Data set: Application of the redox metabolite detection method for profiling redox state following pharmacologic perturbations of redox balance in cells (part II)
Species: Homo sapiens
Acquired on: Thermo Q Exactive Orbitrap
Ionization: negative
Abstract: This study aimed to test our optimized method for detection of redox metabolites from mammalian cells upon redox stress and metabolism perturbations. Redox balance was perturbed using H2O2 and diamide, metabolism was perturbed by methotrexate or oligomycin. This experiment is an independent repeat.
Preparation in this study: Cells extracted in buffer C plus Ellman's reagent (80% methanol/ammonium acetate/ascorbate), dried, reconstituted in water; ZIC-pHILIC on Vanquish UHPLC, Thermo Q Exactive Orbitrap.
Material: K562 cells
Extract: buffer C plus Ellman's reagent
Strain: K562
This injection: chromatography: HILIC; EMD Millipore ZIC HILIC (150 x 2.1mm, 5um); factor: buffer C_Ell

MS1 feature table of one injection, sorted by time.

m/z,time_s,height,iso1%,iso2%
171.041,415,8.8e4,-,-
159.067,417,3.1e5,-,-
304.068,417,1.9e5,-,-
152.023,417,1.1e5,-,-
185.155,417,8.0e4,-,-
81.046,420,2.8e5,-,-
325.042,420,1.7e5,-,-
213.002,420,1.6e5,-,-
122.968,420,1.3e5,-,-
242.080,420,7.0e4,-,-
108.020,420,6.4e4,-,-
303.036,420,5.9e4,-,-
91.022,422,8.3e5,-,-
130.087,422,7.8e5,-,-
168.082,422,1.4e5,-,-
131.024,422,8.8e4,-,-
308.987,422,5.9e4,-,-
460.901,423,8.8e4,-,-
173.057,424,1.6e5,-,-
405.030,424,1.6e5,13,-
188.940,424,1.0e5,-,-
387.019,424,9.9e4,-,-
391.033,424,8.0e4,-,-
343.029,424,7.0e4,-,-
115.004,426,4.8e5,-,-
187.098,426,2.1e5,-,-
193.024,426,1.7e5,-,-
396.971,426,6.2e4,-,-
166.055,428,1.1e6,-,-
289.029,428,1.0e6,17,-
130.023,428,5.0e5,-,-
369.008,428,7.9e4,9,-
127.004,428,7.5e4,-,-
105.046,428,7.4e4,-,-
219.969,428,7.2e4,-,-
206.047,428,6.5e4,-,-
242.028,429,1.1e6,14,4
91.022,430,8.4e5,-,-
355.001,430,1.8e5,13,-
194.991,430,1.6e5,-,-
